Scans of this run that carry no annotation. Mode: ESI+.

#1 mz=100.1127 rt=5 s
53.039[3];
55.054[100];
83.083[72]

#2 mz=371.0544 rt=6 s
59.063[80];
116.968[64];
129.055[6];
131.095[4];
134.976[11];
159.015[7];
177.108[5];
194.924[7];
195.035[100];
232.992[6];
268.267[40];
268.947[3];
285.897[13];
293.001[6];
310.918[18];
310.997[13];
329.011[72];
352.904[7];
354.210[18];
354.363[11];
354.383[14]

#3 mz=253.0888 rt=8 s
59.063[37];
88.936[3];
114.952[2];
116.968[71];
134.979[6];
152.988[2];
195.036[100];
253.089[13]

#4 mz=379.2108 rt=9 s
98.972[5];
113.134[3];
149.024[13];
154.932[10];
172.939[6];
196.948[13];
198.957[5];
212.884[3];
214.954[100];
228.981[3];
256.966[25];
256.992[5];
257.007[5];
257.979[4];
258.960[35];
260.958[6];
274.978[6];
275.009[8];
276.957[4];
276.977[8];
280.096[12];
319.000[8]

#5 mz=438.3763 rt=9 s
59.062[6];
89.061[21];
125.095[4];
127.108[3];
133.085[33];
143.111[5];
149.023[10];
151.094[9];
186.905[5];
239.153[100];
255.980[11];
256.952[3];
256.975[14];
257.968[34];
343.067[5];
403.238[12];
403.273[5];
421.260[5];
421.346[76];
421.376[8];
421.390[4]

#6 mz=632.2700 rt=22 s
273.111[9];
299.091[24];
299.125[17];
300.129[18];
301.100[3];
302.109[3];
314.113[3];
315.084[4];
315.120[30];
316.086[4];
425.115[5];
513.184[8];
514.193[16];
572.195[2];
590.214[3];
598.193[6];
614.208[10];
615.216[100]

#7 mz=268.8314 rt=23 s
104.993[40];
112.896[100];
186.995[45];
268.831[14]

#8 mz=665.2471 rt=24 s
112.895[8];
114.893[8];
136.940[16];
218.942[8];
234.918[19];
292.878[15];
294.873[13];
298.105[7];
310.850[8];
315.132[26];
316.919[8];
332.893[10];
333.115[6];
443.149[13];
468.774[8];
529.210[16];
564.927[7];
566.760[12];
587.217[7];
647.237[25];
648.235[6];
665.241[100]

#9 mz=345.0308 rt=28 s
94.934[19];
112.896[22];
136.941[23];
136.977[100];
144.926[10];
170.031[8];
180.966[35];
196.022[23];
198.016[12];
212.834[12];
213.046[9];
242.007[21];
247.035[13];
257.032[30];
258.939[10];
258.961[7];
262.981[30];
263.044[13];
300.979[32];
301.017[39];
301.030[25];
328.084[19]

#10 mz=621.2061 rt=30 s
112.893[1];
136.942[1];
353.017[3];
394.935[1];
425.104[1];
425.130[7];
425.149[7];
426.132[1];
426.151[1];
427.136[15];
521.321[1];
523.285[2];
523.301[3];
576.933[1];
619.190[1];
621.210[100]

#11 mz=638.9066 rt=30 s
136.941[32];
178.871[19];
180.969[14];
253.091[17];
294.919[36];
316.953[19];
360.959[27];
376.935[92];
392.902[42];
425.120[29];
425.144[40];
426.138[28];
428.929[29];
445.227[30];
474.888[100];
481.033[15];
496.931[24];
540.938[57];
556.924[50];
579.226[25];
581.213[34];
638.907[62]

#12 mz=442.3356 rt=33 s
59.051[12];
115.075[4];
117.090[15];
175.132[18];
233.172[8];
291.219[9];
367.267[2];
371.292[3];
382.264[3];
405.960[11];
407.245[2];
407.292[3];
425.268[3];
425.309[100];
442.336[86]

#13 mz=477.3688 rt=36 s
100.113[4];
101.118[1];
102.125[2];
293.182[1];
295.200[2];
303.189[3];
376.252[4];
376.270[1];
377.261[16];
378.265[50];
405.195[1];
417.210[2];
475.845[2];
477.367[100]

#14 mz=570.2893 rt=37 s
116.968[13];
134.978[4];
195.036[100];
376.257[2];
570.281[100]

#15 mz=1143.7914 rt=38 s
376.258[57];
393.284[100];
751.507[31];
768.533[81];
1143.787[22]

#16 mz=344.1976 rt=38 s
59.063[66];
85.029[20];
98.984[12];
144.101[5];
152.065[9];
173.062[9];
174.995[14];
201.055[20];
201.070[7];
228.099[11];
251.004[15];
251.045[15];
285.220[16];
286.147[80];
291.229[10];
326.999[6];
327.013[23];
327.079[100];
327.153[6];
327.208[14];
327.243[6];
344.192[56]

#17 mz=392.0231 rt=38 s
149.022[3];
150.026[16];
179.050[8];
195.042[4];
208.060[3];
225.060[8];
226.066[6];
252.048[9];
259.171[2];
269.049[2];
270.048[25];
271.947[9];
288.062[28];
302.896[2];
331.040[26];
331.074[8];
332.051[100];
357.234[19];
357.279[3];
375.236[21];
376.266[45];
376.297[11]

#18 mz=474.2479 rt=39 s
59.063[80];
60.066[11];
88.077[14];
331.127[2];
387.197[3];
393.358[2];
414.208[100];
432.216[9];
439.340[6];
457.174[6];
457.332[4]

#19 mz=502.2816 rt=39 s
70.067[1];
88.077[17];
119.085[7];
135.082[2];
217.018[3];
295.219[1];
349.280[2];
387.342[1];
405.960[1];
413.319[2];
415.186[3];
415.216[14];
431.321[2];
431.345[2];
449.360[7];
467.372[5];
485.180[2];
485.331[1];
485.347[4];
485.383[8];
500.676[3];
502.277[100]

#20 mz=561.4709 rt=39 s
59.052[1];
71.090[2];
99.119[1];
117.091[1];
169.196[3];
186.222[5];
235.174[1];
376.263[8];
376.290[2];
501.118[1];
501.276[2];
501.299[1];
543.315[3];
543.334[6];
544.410[5];
561.475[100]

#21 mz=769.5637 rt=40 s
376.260[99];
377.264[100];
393.287[54];
394.290[55];
752.513[18]

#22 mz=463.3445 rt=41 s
88.077[11];
292.201[2];
293.187[2];
302.186[4];
376.259[100]

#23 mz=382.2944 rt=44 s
95.089[7];
149.024[6];
161.100[7];
207.219[8];
213.163[9];
253.217[8];
259.236[6];
260.961[6];
287.233[23];
301.252[11];
301.265[12];
302.025[10];
305.243[7];
305.256[8];
319.269[19];
329.248[36];
329.265[6];
346.021[62];
347.256[75];
365.244[6];
365.275[11];
382.289[100]

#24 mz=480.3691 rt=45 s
195.036[18];
223.063[7];
286.139[9];
295.210[9];
311.243[6];
313.216[7];
339.232[7];
349.231[7];
351.047[13];
363.254[8];
398.241[71];
398.267[9];
399.325[21];
407.099[32];
409.307[21];
417.336[13];
427.320[50];
445.333[100];
463.155[10];
463.178[25];
463.342[89];
480.367[35]

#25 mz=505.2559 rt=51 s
59.062[6];
195.038[2];
283.190[3];
338.863[1];
341.264[1];
343.245[3];
378.958[1];
382.923[2];
383.965[2];
384.898[2];
384.977[2];
393.084[6];
422.961[2];
433.889[2];
444.996[4];
445.024[1];
445.159[5];
447.205[14];
449.166[5];
487.319[3];
487.354[1];
505.258[100]

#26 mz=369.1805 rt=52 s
55.056[2];
59.061[2];
83.052[11];
175.011[10];
227.049[2];
231.075[6];
257.046[3];
257.065[6];
313.120[100]

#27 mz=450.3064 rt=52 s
59.064[64];
163.033[8];
217.105[19];
260.985[16];
337.034[36];
338.014[30];
354.032[6];
389.985[33];
390.344[13];
393.109[13];
394.094[85];
404.362[66];
406.222[90];
407.967[20];
409.175[100];
409.206[13];
414.331[7];
432.347[14];
432.895[34];
433.143[67];
433.160[56];
433.316[27]

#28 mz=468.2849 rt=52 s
100.112[27];
133.098[6];
184.073[7];
277.218[8];
283.178[27];
369.293[13];
387.323[11];
387.336[6];
395.077[6];
405.319[6];
414.359[13];
415.313[14];
415.334[7];
432.352[6];
432.362[16];
433.341[13];
450.368[9];
451.155[9];
451.176[9];
451.215[6];
451.330[6];
468.291[100]

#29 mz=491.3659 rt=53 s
100.114[4];
184.069[4];
195.033[9];
203.157[5];
207.112[6];
224.145[8];
308.186[10];
308.213[7];
343.271[6];
368.989[18];
374.252[9];
379.164[4];
387.009[4];
392.256[51];
431.019[6];
431.165[6];
455.334[9];
455.355[9];
473.361[3];
473.369[9];
474.276[4];
491.359[100]

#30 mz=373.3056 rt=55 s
59.062[54];
85.032[2];
100.107[1];
171.121[2];
252.984[3];
253.006[4];
256.968[2];
271.939[7];
276.254[2];
320.266[3];
337.315[2];
338.280[2];
355.264[2];
355.279[3];
355.293[2];
355.318[4];
356.010[7];
356.112[7];
356.151[2];
356.213[2];
356.236[15];
373.309[100]

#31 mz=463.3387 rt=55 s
59.063[57];
88.077[7];
195.041[6];
302.187[2];
317.245[4];
341.018[4];
342.030[4];
342.978[8];
358.946[3];
376.259[47];
381.104[9];
399.320[2];
403.132[8];
403.212[4];
409.317[2];
417.351[3];
421.177[4];
427.319[5];
430.091[6];
445.337[15];
446.113[4];
463.333[100]

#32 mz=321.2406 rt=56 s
98.973[2];
98.984[1];
105.068[4];
105.086[4];
128.065[4];
129.072[5];
157.029[6];
200.972[8];
229.099[7];
255.079[2];
257.112[2];
260.958[8];
261.086[4];
262.988[6];
285.124[10];
303.228[13];
321.240[100]

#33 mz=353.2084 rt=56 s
98.980[3];
130.075[5];
146.871[15];
148.885[19];
149.131[4];
195.040[11];
202.917[3];
232.984[70];
250.924[2];
250.990[15];
257.184[5];
293.003[47];
293.027[3];
311.010[13];
353.210[100]

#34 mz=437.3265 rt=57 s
59.066[10];
195.034[20];
256.963[100];
274.986[22];
316.976[39];
316.998[19];
334.993[39];
373.327[8];
376.263[8];
377.009[11];
377.083[30];
377.207[8];
384.335[11];
385.315[29];
392.249[20];
401.284[11];
401.335[9];
402.347[23];
419.323[34];
419.362[9];
419.433[6];
420.337[32]

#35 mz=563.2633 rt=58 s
59.063[13];
195.033[5];
398.992[2];
485.282[1];
485.309[1];
503.077[1];
503.128[2];
503.213[2];
503.302[12];
503.333[1];
505.344[4];
507.205[3];
518.982[2];
519.137[1];
527.302[1];
546.560[1];
563.263[100]

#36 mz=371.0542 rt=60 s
59.062[62];
88.937[13];
116.969[25];
116.977[28];
134.973[8];
175.018[67];
195.035[59];
195.051[24];
268.265[69];
268.945[11];
279.091[29];
293.174[9];
315.128[100];
329.002[60];
354.025[20];
354.218[26];
371.053[96]

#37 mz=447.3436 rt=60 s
91.050[5];
116.965[9];
195.037[100];
253.087[46];
280.965[2];
348.155[31];
348.165[12];
348.184[8];
365.127[8];
365.148[19];
369.226[3];
371.055[11];
387.206[29];
389.067[14];
401.330[11];
412.342[8];
412.362[3];
429.332[23];
447.340[68]

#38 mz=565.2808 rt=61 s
59.062[2];
116.971[4];
195.037[32];
268.944[4];
310.987[2];
311.005[3];
329.007[3];
329.020[2];
371.054[100];
372.876[5];
400.998[4];
445.250[5];
487.285[8];
505.117[7];
505.165[3];
505.286[10];
505.318[49];
506.217[4];
506.247[3];
565.283[77]

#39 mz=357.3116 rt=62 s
59.062[100];
101.113[2];
195.919[3];
254.156[14];
256.964[38];
296.986[12];
322.246[16];
338.971[4];
340.365[46];
357.307[62]

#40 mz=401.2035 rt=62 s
59.063[100];
105.073[15];
214.956[20];
236.965[3];
240.229[3];
289.065[14];
289.079[10];
296.962[56];
297.001[14];
301.148[28];
341.100[15];
356.946[8];
383.298[16];
383.337[8]

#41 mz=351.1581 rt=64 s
133.029[5];
193.062[34];
203.087[5];
215.081[5];
231.082[6];
232.984[11];
233.059[4];
233.097[6];
259.070[11];
277.084[100];
295.094[13];
319.229[4]

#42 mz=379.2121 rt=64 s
149.023[37];
149.039[9];
154.926[4];
172.935[5];
172.948[5];
186.063[5];
196.937[14];
214.955[100];
217.013[8];
232.954[11];
256.963[25];
256.998[28];
258.963[99];
260.947[6];
274.970[20];
279.085[12];
279.106[15];
280.095[22];
296.960[12];
318.980[6];
318.998[14];
319.018[16]

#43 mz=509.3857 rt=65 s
116.963[7];
131.090[5];
191.147[11];
191.153[4];
249.176[7];
292.233[8];
339.232[6];
390.969[9];
404.334[9];
404.359[19];
438.354[49];
449.137[13];
449.256[13];
456.346[17];
456.366[27];
473.362[14];
474.358[81];
474.374[29];
491.356[10];
492.360[71];
492.384[17];
509.386[100]

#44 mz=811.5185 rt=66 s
616.177[14];
617.177[100];
811.515[72]

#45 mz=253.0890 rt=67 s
59.063[40];
88.937[3];
114.951[2];
116.968[80];
134.978[7];
152.990[2];
195.035[100];
253.089[15]

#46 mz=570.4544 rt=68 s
89.057[2];
100.115[2];
116.968[3];
133.088[7];
184.072[16];
185.078[6];
186.082[2];
195.038[19];
279.236[3];
371.228[23];
393.079[3];
405.950[1];
449.142[6];
511.235[3];
517.401[5];
535.373[5];
535.410[21];
553.380[4];
553.403[1];
553.413[3];
553.427[16];
570.448[100]

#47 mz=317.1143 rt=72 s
59.067[7];
81.067[2];
98.974[9];
98.980[2];
149.134[4];
196.918[5];
196.924[4];
196.952[8];
196.975[1];
214.956[3];
231.226[1];
256.966[67];
257.972[2];
264.251[6];
274.962[6];
282.250[40];
300.268[12];
300.281[3];
317.118[100]

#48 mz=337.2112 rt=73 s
59.062[100];
98.979[5];
195.037[3];
201.045[13];
216.955[3];
254.964[3];
277.026[10];
278.196[5];
279.093[35];
319.251[3];
337.207[34]

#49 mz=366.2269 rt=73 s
70.069[4];
88.077[100];
98.984[3];
100.114[21];
149.028[3];
201.046[12];
211.106[7];
243.100[7];
267.179[8];
279.085[14];
279.096[4];
279.108[15];
279.119[4];
331.253[11];
348.290[28];
349.277[24];
349.310[2];
366.224[47]

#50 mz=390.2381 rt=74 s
57.072[5];
100.111[1];
116.967[10];
117.970[4];
134.978[2];
135.120[2];
153.990[3];
191.173[1];
195.036[24];
196.039[25];
222.125[5];
269.948[1];
306.181[32];
307.158[3];
349.062[2];
355.247[1];
355.279[5];
372.056[10];
373.204[1];
373.233[1];
373.314[2];
390.238[100]

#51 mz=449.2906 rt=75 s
59.063[82];
109.102[15];
116.970[19];
195.034[100];
217.155[42];
256.954[23];
391.216[57];
391.258[57];
403.357[58];
413.346[58]

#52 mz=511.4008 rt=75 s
59.064[8];
214.952[11];
233.002[9];
269.219[12];
304.856[10];
318.247[10];
366.261[14];
390.975[100];
408.983[11];
430.369[12];
439.342[12];
451.223[8];
458.363[16];
458.389[8];
475.361[12];
475.396[16];
476.356[18];
476.377[62];
493.387[12];
494.392[55];
494.419[6];
509.774[17]

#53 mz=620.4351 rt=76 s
131.071[1];
133.085[3];
165.088[1];
177.110[4];
233.188[2];
277.211[3];
277.223[1];
319.195[2];
491.261[1];
491.288[3];
504.275[1];
523.433[3];
558.285[8];
558.303[1];
560.291[4];
560.331[1];
585.401[1];
603.370[1];
603.410[16];
603.456[1];
618.464[2];
620.429[100]

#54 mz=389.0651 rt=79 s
116.969[30];
134.979[5];
152.989[2];
195.037[100];
371.055[16];
389.060[5]

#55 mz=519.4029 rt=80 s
184.077[42];
195.035[3];
256.961[15];
325.237[10];
389.345[7];
398.999[11];
501.390[74];
502.310[16];
519.404[100]

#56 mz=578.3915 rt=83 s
184.073[12];
451.162[3];
502.327[6];
520.338[100];
561.277[2];
578.392[10]

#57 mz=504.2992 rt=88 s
165.098[1];
184.077[3];
253.980[2];
299.256[2];
310.277[3];
360.211[1];
361.197[1];
361.273[4];
362.271[2];
363.280[8];
363.302[5];
383.968[4];
407.334[2];
443.986[5];
444.012[4];
445.232[7];
461.259[3];
486.287[6];
487.187[3];
487.348[17];
487.377[6];
504.301[100]

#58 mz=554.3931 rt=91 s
184.073[45];
478.324[3];
496.336[100];
501.396[3];
519.396[4];
537.415[2];
554.387[15]

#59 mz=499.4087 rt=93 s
59.063[25];
71.083[3];
83.050[3];
86.104[6];
104.108[4];
127.004[7];
184.073[100];
185.077[42];
185.094[12];
186.073[27];
186.083[43];
187.073[3];
187.086[18];
195.037[17];
317.910[8];
366.017[7];
373.985[14];
400.255[11];
428.353[10];
460.962[10];
464.365[16];
481.336[23]

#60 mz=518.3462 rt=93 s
86.097[3];
104.108[2];
146.982[19];
257.245[2];
313.272[38];
459.247[100]

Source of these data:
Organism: Homo sapiens
Method: positive mode QTOF
Material: fasted plasma
Clinical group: healthy control
Data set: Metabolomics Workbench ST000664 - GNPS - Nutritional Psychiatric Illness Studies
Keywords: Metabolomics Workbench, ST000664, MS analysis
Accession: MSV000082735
